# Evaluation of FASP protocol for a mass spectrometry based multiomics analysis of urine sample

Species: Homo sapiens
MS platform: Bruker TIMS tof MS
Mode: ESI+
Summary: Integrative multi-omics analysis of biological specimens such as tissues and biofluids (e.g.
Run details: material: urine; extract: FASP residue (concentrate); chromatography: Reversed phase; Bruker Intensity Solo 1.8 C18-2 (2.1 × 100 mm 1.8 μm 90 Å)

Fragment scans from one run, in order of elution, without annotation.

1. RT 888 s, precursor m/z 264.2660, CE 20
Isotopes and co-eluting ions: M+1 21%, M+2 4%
60.0573 (55), 62.9291 (14), 108.0799 (80), 119.0494 (80), 185.0421 (100), 185.1529 (38), 231.9528 (14)

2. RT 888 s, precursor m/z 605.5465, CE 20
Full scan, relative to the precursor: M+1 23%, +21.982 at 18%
57.0706 (18), 69.0681 (18), 111.0793 (24), 186.0759 (23), 256.1910 (32), 335.1333 (8), 336.1541 (15), 387.0781 (32), 466.5481 (8), 467.0288 (24), 486.9771 (27), 507.0363 (32), 519.4984 (8), 534.7181 (25), 547.0034 (29), 605.5489 (100)

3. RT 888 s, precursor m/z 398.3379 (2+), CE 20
41.0396 (12), 43.0535 (12), 44.0569 (10), 45.0334 (24), 55.0166 (12), 57.0691 (10), 69.0694 (21), 77.0379 (12), 90.0628 (10), 107.0852 (11), 108.0796 (11), 121.0627 (17), 124.9985 (9), 165.0924 (7), 184.0718 (100), 185.0773 (11), 186.0764 (15), 190.1682 (7), 225.1026 (7), 262.2515 (20), 263.2552 (15), 264.2676 (29), 317.0947 (8), 318.1054 (24), 334.1013 (8), 371.2628 (19), 400.1962 (7), 472.4535 (9)

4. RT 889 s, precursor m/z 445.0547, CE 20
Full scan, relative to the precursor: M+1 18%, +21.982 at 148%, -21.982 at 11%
124.9975 (72), 160.9905 (14), 184.0728 (63), 261.8390 (14), 278.9982 (31), 294.1494 (55), 315.1781 (52), 347.0902 (48), 365.0985 (100), 366.0950 (62), 408.3906 (49), 425.3983 (77), 430.0168 (14)

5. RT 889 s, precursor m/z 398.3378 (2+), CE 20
41.0391 (17), 45.0333 (20), 53.0377 (10), 55.0544 (11), 57.0696 (24), 60.0796 (11), 60.0889 (9), 66.0403 (11), 71.0855 (33), 86.0965 (8), 91.0766 (10), 95.0718 (12), 121.0649 (19), 124.9971 (8), 133.0859 (9), 148.9887 (10), 165.0923 (8), 184.0723 (100), 255.1146 (10), 262.2521 (21), 263.2551 (11), 264.2676 (11), 291.2324 (9), 371.2381 (8), 379.2539 (10), 401.2308 (10), 478.3203 (8), 514.4919 (9)

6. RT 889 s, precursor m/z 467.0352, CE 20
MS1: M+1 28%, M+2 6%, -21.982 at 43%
43.9587 (4), 57.0712 (23), 164.9934 (11), 165.0900 (15), 170.1265 (4), 184.0709 (12), 193.1173 (4), 246.0052 (20), 288.1503 (27), 315.1782 (20), 345.2267 (12), 386.9769 (4), 387.0773 (63), 426.3067 (21), 427.3054 (20), 448.0257 (23), 465.1678 (10), 467.0356 (100)

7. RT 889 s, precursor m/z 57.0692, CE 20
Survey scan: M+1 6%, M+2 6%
48.5571 (100)

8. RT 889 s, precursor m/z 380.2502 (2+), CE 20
40.9607 (68), 41.0382 (100), 98.9742 (91), 121.1004 (100), 185.8214 (20), 203.8686 (84), 249.2499 (73), 252.4110 (20), 260.2062 (20), 353.3278 (68), 474.2934 (80), 511.5120 (20), 717.5289 (20)

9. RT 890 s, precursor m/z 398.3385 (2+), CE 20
41.0381 (26), 43.0551 (38), 45.0336 (18), 54.9853 (15), 55.0534 (21), 55.0600 (20), 57.0698 (44), 71.0845 (98), 72.0840 (23), 81.0688 (26), 83.0495 (29), 89.0639 (16), 125.0955 (33), 184.0733 (100), 245.0449 (32), 248.8334 (15), 250.2511 (15), 256.9857 (18), 263.2534 (28), 264.2655 (61), 299.1410 (19), 319.1918 (17), 340.2245 (18), 354.0816 (26), 369.7454 (17), 371.2679 (19), 400.3754 (24), 478.3330 (15)

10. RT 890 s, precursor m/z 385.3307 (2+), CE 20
43.0547 (11), 60.0445 (17), 67.0578 (25), 71.0836 (23), 79.0540 (17), 83.0855 (20), 92.8748 (4), 124.9988 (12), 133.0681 (33), 166.0614 (17), 168.5344 (5), 184.0725 (100), 185.0765 (15), 236.2336 (30), 237.2389 (13), 262.2538 (8), 264.2659 (20), 264.2968 (20), 301.8931 (32), 304.2161 (16), 318.2348 (4), 326.3380 (13), 327.2301 (17), 336.8327 (25), 340.3611 (15), 367.2080 (14), 368.3839 (11), 430.3038 (13)

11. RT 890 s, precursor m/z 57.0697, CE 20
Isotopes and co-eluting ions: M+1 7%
57.5650 (100)

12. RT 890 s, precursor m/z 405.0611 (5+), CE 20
41.0381 (16), 55.0535 (30), 55.0608 (18), 57.0337 (29), 57.0699 (22), 60.0846 (14), 83.0856 (9), 107.0823 (11), 121.1035 (10), 124.9990 (13), 125.9244 (7), 135.0422 (12), 183.0448 (11), 184.0717 (100), 202.9991 (9), 203.0881 (10), 208.0250 (9), 209.0845 (11), 231.0771 (9), 236.0806 (11), 255.9847 (9), 264.2650 (44), 267.0866 (10), 293.1272 (8), 325.1042 (13), 405.0634 (8), 419.2512 (8), 478.3279 (8)

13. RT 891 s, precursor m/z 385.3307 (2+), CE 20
45.0349 (24), 55.0557 (32), 57.0699 (29), 77.6764 (4), 86.0949 (32), 90.3027 (4), 124.9997 (33), 141.0165 (9), 173.3438 (4), 184.0732 (100), 211.1330 (14), 227.0342 (19), 239.9875 (4), 245.2559 (4), 247.9561 (4), 264.2665 (50), 273.2184 (12), 299.1307 (14), 350.3802 (14), 375.2666 (32), 387.1905 (8), 402.3268 (12), 458.8129 (4), 499.3568 (4), 509.6368 (4), 523.2990 (4), 666.3052 (4), 718.5312 (4)

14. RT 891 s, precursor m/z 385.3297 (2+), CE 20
43.0545 (13), 55.0602 (13), 56.0490 (20), 57.0689 (6), 60.0437 (30), 65.9647 (3), 71.0718 (11), 71.0860 (9), 79.0526 (12), 81.0702 (15), 81.9446 (3), 82.0638 (14), 97.1023 (14), 101.7790 (3), 124.9996 (24), 129.0696 (9), 146.9860 (15), 152.9841 (12), 154.8603 (7), 159.1172 (8), 184.0726 (100), 184.1072 (7), 184.6972 (3), 264.2680 (23), 265.2691 (10), 294.7244 (3), 322.3225 (9), 387.2942 (9)

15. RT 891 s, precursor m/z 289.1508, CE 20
41.0380 (100), 43.0559 (56), 47.1039 (15), 55.0193 (31), 75.0450 (15), 175.1194 (93), 177.0303 (51), 190.0771 (74), 192.3070 (64)

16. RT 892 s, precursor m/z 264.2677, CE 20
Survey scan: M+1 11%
148.0879 (100)

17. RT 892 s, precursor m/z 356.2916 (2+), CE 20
46.0646 (23), 57.0709 (16), 60.0793 (23), 62.7920 (5), 87.1077 (11), 114.5548 (5), 116.0671 (7), 117.0601 (17), 119.9580 (26), 123.7298 (5), 149.1319 (19), 166.0630 (34), 184.0739 (60), 185.0764 (13), 190.0554 (30), 242.2452 (33), 246.4388 (5), 262.2515 (100), 263.2526 (37), 264.2725 (27), 273.0126 (6), 275.1443 (30), 403.4472 (5), 430.3786 (28), 492.4129 (5), 529.3965 (5), 573.0569 (5), 666.9383 (5)

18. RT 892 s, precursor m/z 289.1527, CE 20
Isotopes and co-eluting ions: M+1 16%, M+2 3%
41.0388 (71), 44.0486 (100), 47.0004 (18), 81.9560 (18), 109.9639 (18), 152.9836 (53), 155.1162 (27), 226.0496 (18), 230.2471 (86), 259.0919 (18), 272.2484 (18)

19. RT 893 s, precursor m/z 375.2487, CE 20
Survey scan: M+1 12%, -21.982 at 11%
46.0612 (1), 55.9805 (1), 125.8666 (4), 179.2096 (3), 192.9747 (6), 296.1234 (13), 297.1199 (5), 375.2468 (100)

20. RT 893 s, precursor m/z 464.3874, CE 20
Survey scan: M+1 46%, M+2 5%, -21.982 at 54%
61.0850 (4), 119.1436 (4), 125.9358 (14), 131.0846 (20), 156.9756 (21), 184.0706 (10), 184.8868 (16), 185.1304 (16), 199.9976 (12), 343.2039 (18), 387.0785 (41), 395.8373 (4), 405.1064 (19), 413.0796 (20), 413.2803 (19), 418.3277 (15), 425.2940 (17), 445.3598 (14), 448.1390 (17), 464.3842 (100)

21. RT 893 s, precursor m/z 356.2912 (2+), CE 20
45.0328 (70), 78.7272 (10), 81.0688 (35), 98.9887 (49), 123.1155 (53), 128.1063 (13), 139.0046 (51), 145.0589 (37), 184.0708 (100), 189.0511 (51), 221.1403 (16), 262.2510 (98), 263.2547 (51), 275.1472 (31), 327.0400 (10), 419.2925 (51), 523.3745 (10), 535.7222 (10)

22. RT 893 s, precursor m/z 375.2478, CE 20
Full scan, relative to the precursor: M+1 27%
153.0910 (14), 159.0124 (9), 222.9269 (4), 234.8460 (15), 256.2698 (5), 265.0834 (9), 277.2182 (11), 289.1735 (4), 296.1216 (10), 297.1310 (5), 331.2603 (7), 347.0107 (2), 375.2484 (100)

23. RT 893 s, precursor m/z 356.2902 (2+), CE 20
44.0519 (9), 45.1620 (16), 53.0370 (18), 57.0699 (13), 87.0762 (19), 88.0765 (14), 88.2889 (3), 121.1006 (13), 124.9988 (30), 147.9331 (3), 150.1342 (13), 153.1250 (3), 184.0722 (100), 189.1245 (12), 193.4330 (3), 242.2475 (15), 262.2516 (14), 264.2656 (24), 273.2236 (7), 283.9824 (13), 358.2526 (9), 379.1007 (3), 406.3442 (3), 438.8816 (3), 457.5816 (3), 523.0581 (3)

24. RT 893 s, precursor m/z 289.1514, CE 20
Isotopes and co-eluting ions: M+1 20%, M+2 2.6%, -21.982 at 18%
43.0557 (95), 45.0366 (98), 57.0691 (100), 161.0945 (90), 203.0137 (77), 203.1038 (85)

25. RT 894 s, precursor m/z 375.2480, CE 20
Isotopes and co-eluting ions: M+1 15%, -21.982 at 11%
123.0485 (9), 124.9991 (8), 172.0463 (7), 229.1601 (10), 249.0165 (1), 268.1921 (5), 297.1274 (5), 314.2152 (5), 329.8234 (6), 375.2482 (100)

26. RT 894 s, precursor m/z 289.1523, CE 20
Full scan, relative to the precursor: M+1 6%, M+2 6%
43.0555 (100), 58.9942 (78), 119.0838 (80)

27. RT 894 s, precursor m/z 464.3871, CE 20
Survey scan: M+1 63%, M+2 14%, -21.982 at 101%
58.9156 (5), 89.9789 (5), 122.1044 (21), 137.0585 (11), 168.0135 (19), 203.1060 (19), 253.1037 (12), 264.2688 (19), 269.0059 (11), 269.1868 (26), 322.6888 (5), 366.0977 (17), 385.8573 (15), 387.0658 (25), 387.0784 (26), 405.0935 (16), 418.8293 (20), 426.3091 (17), 443.1081 (5), 464.3875 (100)

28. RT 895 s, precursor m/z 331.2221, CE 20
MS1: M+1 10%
43.0535 (82), 85.0990 (100), 98.9852 (73), 106.0717 (55), 155.9489 (80), 225.8825 (57), 270.2430 (45), 331.2188 (22)

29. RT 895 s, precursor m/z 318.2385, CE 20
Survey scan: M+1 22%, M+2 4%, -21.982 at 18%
149.0959 (5), 177.1307 (4), 194.1117 (6), 289.0132 (1), 318.2377 (100)

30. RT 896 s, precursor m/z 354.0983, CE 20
43.0175 (25), 43.0541 (62), 45.0344 (25), 60.2556 (9), 60.6607 (4), 69.0704 (30), 81.0180 (19), 81.0803 (9), 86.0979 (23), 87.0997 (44), 92.0571 (19), 105.0842 (14), 112.0768 (25), 121.0649 (40), 123.0420 (25), 124.9987 (76), 126.2964 (9), 143.0498 (21), 147.0414 (18), 161.0584 (19), 184.0731 (100), 185.0741 (21), 203.1023 (6), 264.2675 (25), 265.2687 (34), 274.1403 (40), 338.3398 (17), 354.0967 (6)

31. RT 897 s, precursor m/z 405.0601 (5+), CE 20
41.0381 (13), 55.0536 (19), 57.0699 (37), 67.0531 (10), 98.9836 (9), 123.0433 (14), 125.0027 (5), 172.0510 (13), 181.0529 (11), 183.3291 (6), 184.0724 (100), 204.0905 (9), 219.0807 (9), 228.0298 (13), 235.6605 (11), 248.0334 (5), 251.2382 (11), 262.2505 (16), 263.2578 (8), 264.2704 (19), 264.3045 (8), 289.2514 (8), 295.0943 (6), 332.0939 (6), 332.1306 (7), 360.3234 (7), 478.3317 (12), 479.3380 (6)

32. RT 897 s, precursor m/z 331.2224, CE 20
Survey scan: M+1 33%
55.0172 (100), 140.0242 (17), 269.0988 (17), 331.2183 (91)

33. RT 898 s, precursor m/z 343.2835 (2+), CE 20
41.0388 (22), 43.0542 (61), 45.0332 (17), 53.0015 (9), 57.0694 (30), 60.0805 (12), 61.0456 (11), 67.0531 (10), 69.0690 (13), 71.0731 (8), 71.0851 (12), 86.0952 (10), 95.0703 (12), 98.9853 (9), 124.9984 (21), 184.0135 (10), 184.0715 (96), 208.2045 (8), 224.2088 (4), 236.2360 (11), 237.2371 (8), 256.2615 (8), 262.2525 (13), 264.2664 (100), 265.2683 (13), 266.2102 (4), 345.1540 (8), 501.2382 (11)

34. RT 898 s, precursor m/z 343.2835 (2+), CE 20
41.0430 (11), 43.0552 (22), 45.0323 (14), 52.2500 (8), 55.0545 (13), 55.5836 (4), 57.0705 (14), 57.2711 (14), 60.0807 (12), 83.0865 (12), 98.9840 (11), 104.1071 (14), 124.9986 (24), 148.9820 (9), 166.0607 (13), 184.0733 (100), 186.4168 (5), 209.1898 (10), 236.2360 (8), 246.0535 (11), 256.2598 (3), 263.2504 (8), 264.2674 (64), 264.3079 (3), 265.2686 (17), 298.7690 (7), 345.2361 (4)

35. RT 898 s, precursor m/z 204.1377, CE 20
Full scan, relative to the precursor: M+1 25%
116.0633 (5), 119.8497 (2), 132.0527 (8), 136.9530 (7), 145.9728 (9), 174.0848 (11), 188.1063 (36), 189.1109 (19), 204.1379 (100)

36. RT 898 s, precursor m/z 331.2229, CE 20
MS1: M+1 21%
46.0684 (48), 55.0544 (100), 58.0644 (75), 61.0399 (58), 97.9918 (77), 211.1328 (47), 253.2181 (48), 331.2223 (39)

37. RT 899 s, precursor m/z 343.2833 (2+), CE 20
43.0545 (24), 44.0129 (9), 45.0347 (9), 57.0692 (28), 67.0569 (8), 68.3617 (2), 83.0216 (3), 98.9839 (14), 102.0901 (16), 109.1008 (7), 124.9985 (53), 144.8864 (2), 166.0489 (8), 184.0715 (100), 256.2611 (5), 264.2661 (69), 265.2706 (29), 306.8150 (8), 345.1509 (4), 418.8556 (2), 468.9684 (2)

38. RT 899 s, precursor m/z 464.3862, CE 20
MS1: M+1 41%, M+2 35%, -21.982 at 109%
112.8604 (4), 150.9863 (5), 343.1421 (4), 365.0970 (20), 387.0959 (16), 405.0922 (20), 419.3293 (25), 427.2967 (29), 447.1335 (9), 464.3857 (100)

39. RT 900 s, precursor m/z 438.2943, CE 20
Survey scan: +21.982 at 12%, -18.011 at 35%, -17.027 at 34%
43.0227 (12), 44.0491 (100), 45.0342 (14), 60.0793 (17), 73.0270 (15), 133.0841 (11), 155.0121 (12), 158.9744 (11), 167.9956 (10), 184.0720 (4), 186.0702 (10), 200.0555 (10), 218.0590 (8), 231.0990 (3), 264.2659 (21), 266.2807 (11), 266.2927 (11), 285.2975 (20), 331.1170 (13), 353.1339 (8), 357.9192 (6), 364.2573 (16), 378.1098 (8), 393.7548 (13), 405.0626 (7), 421.2868 (8), 438.2928 (30)

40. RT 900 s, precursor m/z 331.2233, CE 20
40.9604 (65), 71.0872 (100), 178.8792 (60), 284.9576 (32), 296.2536 (44), 298.8699 (14), 331.2249 (94)

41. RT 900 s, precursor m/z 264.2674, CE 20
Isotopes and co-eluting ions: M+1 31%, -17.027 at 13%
217.8753 (65), 219.1392 (100)

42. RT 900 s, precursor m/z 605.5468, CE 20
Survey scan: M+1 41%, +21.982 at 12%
161.0060 (53), 313.9149 (9), 375.6810 (9), 387.0811 (32), 405.3342 (9), 478.3240 (30), 478.8257 (9), 542.2508 (45), 543.3282 (12), 548.2655 (32), 568.3569 (41), 570.2627 (15), 575.5576 (28), 583.0751 (32), 603.5326 (19), 603.5830 (9), 605.5443 (100)

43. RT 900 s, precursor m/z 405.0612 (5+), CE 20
43.0540 (31), 44.0514 (11), 45.0332 (20), 45.0504 (21), 49.6576 (16), 55.0551 (22), 57.0693 (54), 57.0958 (15), 60.0804 (12), 69.0702 (16), 83.0095 (12), 123.0431 (34), 167.0689 (23), 184.0724 (100), 203.0047 (17), 203.0868 (35), 215.0697 (14), 231.0827 (13), 235.0754 (16), 263.2549 (14), 264.2682 (56), 265.2707 (19), 282.2764 (17), 336.1819 (12), 345.2360 (19), 457.1912 (13), 608.5701 (13), 609.5720 (13)

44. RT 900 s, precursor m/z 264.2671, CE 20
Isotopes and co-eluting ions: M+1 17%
47.9882 (21), 91.0529 (100), 128.1058 (64), 176.0719 (86)

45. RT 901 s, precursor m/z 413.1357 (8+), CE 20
43.1869 (3), 45.0333 (18), 55.3216 (3), 67.9044 (5), 79.0528 (17), 104.1054 (15), 120.9549 (11), 126.9795 (26), 142.9377 (100), 143.8677 (5), 148.1185 (14), 176.0134 (8), 187.1457 (12), 215.1767 (13), 227.1288 (9), 245.0270 (18), 271.1548 (12), 297.1870 (18), 319.2986 (13), 333.1167 (14), 345.2100 (9), 384.3305 (9), 415.2728 (13), 415.3008 (6), 443.3077 (9), 506.3774 (12), 716.5104 (4), 1123.5914 (4)

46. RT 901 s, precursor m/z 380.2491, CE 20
71.0864 (64), 73.0328 (70), 96.0816 (78), 136.1092 (52), 142.9909 (48), 184.0737 (69), 187.1501 (40), 236.2508 (55), 255.1955 (21), 263.2544 (43), 264.2676 (69), 266.2757 (27), 296.9710 (43), 304.1183 (37), 323.3298 (100)

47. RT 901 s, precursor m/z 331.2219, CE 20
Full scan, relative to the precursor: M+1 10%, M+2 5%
52.9350 (14), 57.0691 (58), 131.0489 (56), 271.1652 (71), 331.2245 (100)

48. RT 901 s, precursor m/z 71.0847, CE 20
49.3854 (100)

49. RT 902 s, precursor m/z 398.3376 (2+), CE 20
43.0535 (77), 45.0333 (56), 55.0542 (28), 57.0688 (62), 65.0399 (3), 73.0289 (15), 93.0675 (26), 97.4303 (7), 121.0643 (21), 124.9996 (4), 136.9613 (17), 163.0169 (17), 169.9189 (11), 177.1117 (14), 183.0999 (12), 184.0722 (100), 192.0316 (12), 250.2510 (12), 262.2510 (19), 264.2684 (51), 283.2050 (13), 337.2105 (11), 340.1008 (18), 358.7260 (19), 370.2417 (4), 388.2631 (12), 400.2708 (9), 478.3276 (15)

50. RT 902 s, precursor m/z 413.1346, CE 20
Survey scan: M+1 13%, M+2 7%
43.0535 (20), 136.0463 (27), 142.9389 (100), 144.0557 (20), 162.1892 (4), 162.9470 (10), 167.0164 (18), 184.0709 (25), 271.1526 (31), 384.7734 (22)

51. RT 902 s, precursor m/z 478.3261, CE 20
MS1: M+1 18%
91.0588 (90), 121.0984 (65), 134.9999 (98), 184.0755 (73), 216.0606 (67), 219.9781 (88), 225.1005 (75), 283.2411 (100), 283.2628 (49), 334.1628 (22), 339.2890 (37), 355.9684 (18), 426.8547 (18), 478.3236 (20)
